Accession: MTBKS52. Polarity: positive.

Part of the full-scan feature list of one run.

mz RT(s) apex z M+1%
128.951 32 3.9e1 - -
158.003 33 1.5e1 - -
117.934 34 2.3e1 - -
102.016 34 1.2e1 - -
107.952 34 1.0e1 - -
142.961 35 1.6e1 - -
159.965 35 8.0e0 - -
145.934 35 2.3e1 - -
143.964 35 2.0e1 - -
130.010 37 7.1e0 - -
118.942 38 1.1e1 - -
185.981 39 6.1e0 - -
112.109 39 8.9e0 - -
102.089 40 1.1e1 - -
146.166 41 4.5e1 - -
215.911 42 5.2e1 - -
555.854 42 5.1e1 - -
133.001 42 4.3e1 - -
498.909 42 4.0e1 - -
117.950 42 4.0e1 - -
482.854 42 3.7e1 - -
442.874 42 3.7e1 - -
475.771 42 2.8e1 - -
451.896 42 2.8e1 - -
263.934 42 2.8e1 - -
756.839 42 2.6e1 - -
869.816 42 2.1e1 - -
560.821 42 1.4e1 - -
105.967 42 8.1e0 - -
243.015 43 4.7e1 - -
528.885 43 4.3e1 - -
327.891 43 4.1e1 - -
301.897 43 3.5e1 - -
170.066 43 2.9e1 - -
116.988 43 2.6e1 - -
272.943 43 2.6e1 - -
872.783 43 1.8e1 - -
569.839 43 1.8e1 - -
814.770 43 1.7e1 - -
411.918 43 5.5e1 - -
100.026 43 5.2e1 - -
525.901 43 4.6e1 - -
557.843 43 4.5e1 - -
123.044 43 3.5e1 - -
367.878 43 2.6e1 - -
398.823 43 2.2e1 - -
110.264 43 2.0e1 - -
152.034 43 1.9e1 - -
399.819 43 1.7e1 - -
331.860 43 1.5e1 - -
957.782 43 1.1e1 - -
532.820 43 1.1e1 - -
102.023 43 1.0e1 - -
130.015 44 1.9e1 - -
760.801 44 1.2e1 - -
265.928 44 2.2e1 - -
989.539 46 4.7e1 - -
680.687 47 4.8e1 - -
210.884 47 4.8e1 - -
1334.380 47 4.6e1 - -
1302.376 47 4.6e1 - -
1041.498 47 4.6e1 - -
996.525 47 4.2e1 - -
981.548 48 5.3e1 - -
1107.472 48 5.0e1 - -
1384.356 48 4.6e1 - -
1207.432 48 4.3e1 - -
350.777 50 4.3e1 - -
116.035 50 2.5e1 - -
131.055 51 4.8e1 - -
203.052 52 5.6e1 - -
517.001 53 1.8e1 - -
249.033 54 4.1e1 - -
204.867 54 1.9e1 - -
111.043 55 4.6e1 - -
491.183 56 5.2e1 - -
1066.292 57 4.7e1 - -
112.051 57 4.3e1 - -
115.040 57 3.8e1 - -
189.038 57 3.3e1 - -
133.056 57 1.9e1 - -
120.066 57 1.9e1 - -
106.050 57 1.6e1 - -
364.067 57 5.1e1 - -
134.047 57 4.6e1 - -
448.160 57 4.5e1 - -
217.129 57 3.1e1 - -
370.074 57 2.8e1 - -
305.142 57 2.3e1 - -
275.994 58 5.0e1 - -
146.090 58 4.7e1 - -
740.152 58 3.0e1 - -
294.007 58 1.9e1 - -
836.114 58 3.7e1 - -
673.173 58 2.3e1 - -
531.062 59 4.9e1 - -
874.073 59 2.2e1 - -
553.044 60 1.8e1 - -
102.054 60 1.4e1 - -
306.005 60 1.9e1 - -
495.007 61 3.6e1 - -
116.068 61 1.2e1 - -
175.111 61 8.1e0 - -
233.976 61 1.8e1 - -
322.971 62 2.7e1 - -
157.010 62 3.0e1 - -
102.057 63 1.1e1 - -
229.970 63 1.8e1 - -
276.118 63 1.7e1 - -
277.027 64 5.4e1 - -
128.951 64 1.2e1 - -
189.039 64 2.2e1 - -
130.965 64 1.1e1 - -
259.958 64 8.1e0 - -
543.137 66 1.9e1 - -
205.953 66 3.0e1 - -
145.050 66 9.9e0 - -
322.973 67 5.4e1 - -
451.048 67 1.0e1 - -
147.077 67 2.5e1 - -
115.039 67 1.6e1 - -
146.099 67 9.0e0 - -
177.955 68 1.3e1 - -
362.999 69 3.2e1 - -
129.015 70 1.0e1 - -
325.044 70 2.9e1 - -
383.076 70 2.3e1 - -
203.045 70 7.1e0 - -
101.029 71 1.0e1 - -
102.089 71 7.4e0 - -
276.119 71 5.3e1 - -
130.966 71 1.9e1 - -
117.933 72 7.1e0 - -
175.116 72 7.1e0 - -
143.029 73 1.1e1 - -
396.034 74 1.8e1 - -
130.011 74 8.1e0 - -
277.099 75 4.9e1 - -
247.044 75 2.9e1 - -
148.060 75 2.5e1 - -
111.030 75 9.1e0 - -
141.958 76 4.3e1 1 14
152.056 76 3.7e1 - -
147.068 76 7.4e0 - -
102.094 76 7.1e0 - -
128.036 76 6.1e0 - -
460.187 77 2.0e1 - -
145.971 77 1.8e1 - -
101.025 77 1.3e1 - -
139.965 77 1.2e1 - -
241.977 78 1.3e1 - -
112.051 78 2.9e1 - -
130.046 78 2.3e1 - -
157.012 78 2.1e1 - -
133.049 78 1.1e1 - -
217.128 79 4.9e1 - -
136.062 79 4.6e1 - -
189.037 79 2.3e1 - -
115.041 79 2.1e1 - -
127.039 79 1.2e1 - -
161.092 79 5.1e1 - -
129.017 80 1.1e1 - -
124.040 80 2.9e1 - -
259.961 80 1.4e1 - -
115.964 81 7.1e0 - -
113.965 81 3.1e1 - -
242.989 82 5.1e1 - -
185.005 82 4.3e1 - -
130.965 82 2.0e1 - -
158.967 83 2.4e1 - -
127.040 84 1.4e1 - -
396.028 84 1.3e1 - -
152.053 85 1.1e1 - -
114.969 85 9.1e0 - -
467.022 85 9.1e0 - -
158.963 85 2.9e1 - -
189.034 85 1.4e1 - -
316.982 85 7.1e0 - -
104.053 86 3.1e1 - -
261.045 86 1.4e1 - -
329.934 87 1.2e1 - -
118.090 87 8.1e0 - -
320.140 88 9.6e0 - -
222.062 88 5.6e1 - -
148.061 89 2.2e1 - -
643.155 89 1.7e1 - -
363.535 89 1.4e1 - -
123.051 89 9.1e0 - -
148.055 90 1.7e1 - -
277.038 90 1.6e1 - -
147.030 90 4.9e1 - -
175.025 90 3.9e1 - -
406.143 90 3.4e1 - -
215.015 91 5.1e1 - -
229.153 91 4.6e1 - -
391.986 91 2.9e1 - -
187.111 91 2.0e1 - -
113.967 92 2.2e1 - -
188.099 92 2.0e1 - -
202.952 93 8.1e0 - -
332.129 94 9.1e0 - -
158.966 95 4.7e1 - -
113.962 95 3.5e1 - -
115.961 95 6.1e0 - -
130.049 96 4.6e1 - -
158.006 96 1.6e1 - -
114.967 96 1.2e1 - -
102.093 96 1.1e1 - -
135.947 96 6.8e0 - -
211.966 97 3.1e1 - -
128.951 97 3.0e1 - -
115.038 97 7.1e0 - -
130.967 97 3.1e1 - -
113.963 98 3.4e1 - -
228.969 98 4.7e1 - -
170.081 98 2.5e1 - -
322.584 98 2.3e1 - -
514.118 99 1.8e1 - -
152.063 100 7.1e0 - -
104.108 100 1.5e1 - -
102.087 100 1.1e1 - -
322.589 101 2.6e1 - -
124.047 101 2.2e1 - -
148.055 101 7.1e0 - -
645.163 101 6.1e0 - -
182.079 102 1.8e1 - -
130.005 102 1.2e1 - -
158.964 103 4.5e1 - -
385.075 104 1.2e1 - -
121.066 104 1.7e1 - -
169.011 104 7.1e0 - -
114.972 105 1.8e1 - -
111.025 105 8.2e0 - -
127.039 106 1.0e1 - -
568.137 106 8.1e0 - -
128.954 107 3.0e1 - -
143.963 107 1.3e1 - -
102.014 107 6.1e0 - -
145.928 108 1.5e1 - -
514.127 109 4.2e1 - -
128.038 109 6.8e0 - -
514.117 109 5.4e1 - -
516.114 109 7.1e0 - -
338.103 109 7.1e0 - -
330.056 110 5.6e1 - -
333.142 110 3.7e1 - -
117.937 110 1.0e1 - -
169.010 110 9.1e0 - -
130.008 110 8.1e0 - -
297.100 111 1.5e1 - -
104.103 111 7.1e0 - -
229.156 112 5.2e1 - -
130.966 112 2.9e1 - -
186.960 112 1.5e1 - -
229.152 112 5.0e1 - -
205.031 112 2.5e1 - -
538.120 113 3.8e1 - -
644.169 113 1.1e1 - -
119.048 114 4.8e1 - -
298.563 114 4.2e1 - -
113.964 114 3.7e1 - -
213.976 114 3.3e1 - -
667.051 114 1.5e1 - -
189.956 114 4.3e1 - -
159.025 114 1.3e1 - -
113.967 116 3.4e1 - -
169.013 117 3.2e1 - -
130.006 117 7.1e0 - -
131.035 117 7.1e0 - -
262.032 119 6.1e0 - -
121.067 120 2.0e1 - -
111.023 120 1.3e1 - -
130.969 120 2.4e1 - -
241.156 120 2.4e1 - -
115.968 120 8.1e0 - -
129.106 120 7.1e0 - -
157.995 121 1.0e1 - -
165.050 121 7.1e0 - -
116.072 122 2.1e1 - -
288.198 122 1.5e1 - -
102.015 124 1.1e1 - -
186.073 124 1.2e1 - -
132.103 127 3.6e1 - -
111.022 127 1.9e1 - -
290.171 127 6.1e0 - -
158.003 127 2.0e1 - -
102.011 127 1.2e1 - -
153.018 128 1.6e1 - -
128.949 129 2.6e1 - -
123.047 131 1.1e1 - -
145.050 131 7.9e0 - -
143.960 132 1.2e1 - -
100.507 132 7.1e0 - -
131.970 132 7.1e0 - -
481.104 132 2.1e1 - -
186.958 132 2.0e1 - -
112.958 132 1.0e1 - -
102.084 132 9.1e0 - -
128.951 133 4.3e1 - -
132.104 134 7.1e0 - -
159.968 134 7.1e0 - -
169.976 134 8.1e0 - -
130.004 134 7.8e0 - -
142.960 134 6.1e0 - -
115.965 135 1.4e1 - -
102.017 135 1.2e1 - -
269.114 135 2.7e1 - -
201.123 135 1.0e1 - -
323.060 136 1.4e1 - -
113.965 138 5.5e1 - -
539.122 139 2.7e1 - -
347.189 139 1.2e1 - -
109.028 139 1.4e1 - -
158.003 140 2.7e1 - -
186.959 140 1.8e1 - -
111.021 140 1.7e1 - -
283.128 142 2.9e1 - -
102.011 142 8.0e0 - -
376.168 143 1.4e1 - -
112.012 143 7.9e0 - -
162.022 143 6.8e0 - -
114.973 144 1.4e1 - -
102.091 144 1.2e1 - -
111.986 144 8.9e0 - -
110.023 144 6.1e0 - -
130.967 145 4.4e1 - -
179.046 145 1.9e1 - -
202.960 145 6.1e0 - -
102.014 147 9.1e0 - -
130.969 148 4.2e1 - -
111.020 148 1.7e1 - -
115.965 148 9.6e0 - -
110.015 149 6.3e0 - -
128.954 150 3.9e1 - -
155.003 151 8.1e0 - -
100.506 151 8.1e0 - -
130.012 151 6.2e0 - -
128.950 152 3.9e1 - -
112.960 152 8.2e0 - -
131.048 153 4.3e1 - -
103.055 154 4.7e1 - -
338.106 154 1.1e1 - -
452.156 154 1.0e1 - -
201.122 154 6.1e0 - -
322.202 154 6.1e0 - -
745.363 155 1.5e1 - -
111.021 155 1.8e1 - -
379.161 155 1.3e1 - -
102.011 155 8.7e0 - -
158.002 156 2.3e1 - -
179.071 156 1.5e1 - -
137.063 156 2.4e1 - -
338.094 157 1.6e1 - -
143.955 157 1.1e1 - -
115.962 157 6.1e0 - -
128.953 157 4.2e1 - -
434.153 157 1.9e1 - -
167.086 157 9.1e0 - -
215.131 157 7.1e0 - -
169.984 158 6.1e0 - -
404.140 159 2.1e1 - -
252.070 159 1.3e1 - -
112.964 159 8.1e0 - -
203.141 159 3.3e1 - -
145.928 160 1.1e1 - -
114.964 160 9.1e0 - -
171.065 161 1.2e1 - -
102.090 161 1.2e1 - -
281.146 161 5.2e1 - -
110.014 163 7.1e0 - -
159.961 163 7.1e0 - -
405.128 163 6.1e0 - -
173.131 164 1.8e1 - -
186.957 164 2.9e1 - -
186.953 165 2.3e1 - -
281.151 165 1.4e1 - -
156.966 165 7.1e0 - -
279.132 165 1.8e1 - -
177.050 166 6.1e0 - -
145.927 167 1.0e1 - -
242.150 168 1.8e1 - -
102.013 168 1.2e1 - -
208.945 170 8.1e0 - -
157.999 170 2.9e1 - -
130.005 170 1.1e1 - -
143.961 171 7.1e0 - -
259.043 171 3.2e1 - -
260.038 171 8.1e0 - -
203.137 172 5.5e1 - -
154.997 173 1.0e1 - -
159.966 173 1.0e1 - -
115.964 174 1.0e1 - -
213.154 174 8.1e0 - -
130.967 175 5.3e1 - -
186.959 175 2.6e1 - -
130.010 175 1.5e1 - -
179.123 175 9.1e0 - -
344.179 175 9.8e0 - -
135.100 176 2.2e1 - -
114.971 176 1.2e1 - -
